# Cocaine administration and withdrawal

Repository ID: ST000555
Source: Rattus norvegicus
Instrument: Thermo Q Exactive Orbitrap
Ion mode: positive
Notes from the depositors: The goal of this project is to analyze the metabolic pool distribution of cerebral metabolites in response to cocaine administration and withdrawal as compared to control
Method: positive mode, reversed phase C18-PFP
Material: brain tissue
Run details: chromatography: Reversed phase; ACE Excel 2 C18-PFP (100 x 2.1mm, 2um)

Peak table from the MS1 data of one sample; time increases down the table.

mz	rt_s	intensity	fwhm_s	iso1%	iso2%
744.4	208	4.8e4	3	-	-
271.2	208	4.7e4	3	-	-
747.4	208	4.6e4	2	67	-
830.1	208	4.6e4	6	-	-
705.1	208	4.0e4	3	73	-
952.1	208	3.8e4	5	-	-
763.4	208	3.8e4	5	-	-
797.3	208	3.6e4	4	-	-
316.1	208	3.5e4	2	-	-
658.5	208	1.2e5	2	-	-
136.2	208	1.2e5	3	-	-
736.3	208	1.1e5	2	-	-
134.2	208	1.1e5	3	-	-
359.6	208	1.1e5	3	-	-
152.2	208	8.4e4	4	-	-
449.8	208	8.2e4	2	-	-
607.7	208	7.7e4	5	38	-
425.2	208	7.4e4	3	43	-
580.1	208	7.2e4	2	53	-
133.2	208	7.1e4	3	-	-
241.0	208	5.9e4	3	-	-
270.1	208	5.8e4	2	-	-
331.0	208	5.6e4	3	-	-
746.3	208	5.6e4	5	-	-
776.6	208	5.4e4	3	-	-
427.2	208	5.3e4	3	-	-
764.7	208	4.8e4	4	-	-
437.1	208	4.6e4	3	36	-
137.2	208	4.5e4	7	-	-
735.3	208	4.3e4	6	-	-
873.2	208	4.2e4	6	-	-
611.8	208	4.1e4	2	-	-
613.9	208	3.9e4	3	55	-
969.8	208	3.5e4	2	-	-
929.5	208	3.5e4	6	83	-
679.6	208	3.5e4	7	-	-
884.6	209	1.3e5	4	-	-
382.1	209	1.2e5	3	-	-
179.3	209	1.1e5	2	-	-
632.5	209	1.1e5	3	-	-
202.1	209	1.1e5	4	-	-
592.9	209	8.7e4	2	-	-
896.4	209	8.2e4	3	54	-
448.0	209	8.1e4	3	-	-
255.2	209	8.0e4	2	-	-
423.2	209	7.5e4	3	-	-
250.1	209	7.4e4	2	-	-
741.4	209	6.7e4	4	45	-
739.9	209	6.5e4	2	-	-
446.9	209	6.3e4	3	-	-
745.5	209	6.0e4	2	-	-
778.3	209	5.3e4	4	52	-
415.2	209	5.2e4	3	-	-
693.2	209	4.9e4	2	-	-
313.1	209	4.7e4	5	-	-
375.6	209	4.5e4	2	-	-
966.3	209	4.5e4	3	-	-
919.3	209	4.3e4	4	-	-
720.7	209	3.9e4	2	-	-
825.0	209	3.7e4	2	-	-
863.3	209	3.7e4	4	-	-
975.4	209	3.6e4	6	73	-
298.1	209	3.5e4	4	-	-
956.7	209	3.3e4	4	-	-
890.6	209	3.2e4	5	-	-
469.3	209	3.2e4	3	-	-
448.8	209	1.3e5	3	-	-
785.0	209	1.0e5	2	71	-
602.8	209	8.4e4	3	-	-
445.1	209	6.7e4	2	-	-
314.3	209	5.8e4	4	-	-
734.7	209	5.1e4	4	-	-
805.6	209	4.2e4	2	80	-
932.1	209	4.2e4	5	-	-
609.9	209	4.1e4	4	-	-
877.0	209	4.1e4	4	-	-
319.3	209	4.0e4	2	-	-
117.2	209	3.9e4	5	-	-
821.1	209	3.5e4	3	-	-
780.6	209	3.3e4	6	-	-
883.5	210	9.4e4	3	-	-
882.6	210	6.6e4	2	-	-
289.2	210	5.4e4	3	-	-
764.1	210	4.2e4	5	-	-
816.3	210	3.4e4	3	-	-
394.2	210	3.3e4	2	-	-
886.5	210	3.3e4	5	-	-
921.0	210	6.8e4	2	40	-
860.6	210	5.5e4	2	-	-
899.2	210	3.9e4	3	-	-
700.6	210	3.5e4	6	-	-
799.3	210	3.3e4	4	-	-
690.6	210	3.2e4	2	-	-
588.6	210	8.2e4	2	37	-
260.1	210	7.5e4	2	-	-
214.1	210	6.3e4	3	-	-
913.3	210	5.9e4	3	-	-
691.2	211	4.7e4	5	-	-
692.2	211	4.1e4	7	-	-
680.9	211	3.5e4	4	-	-
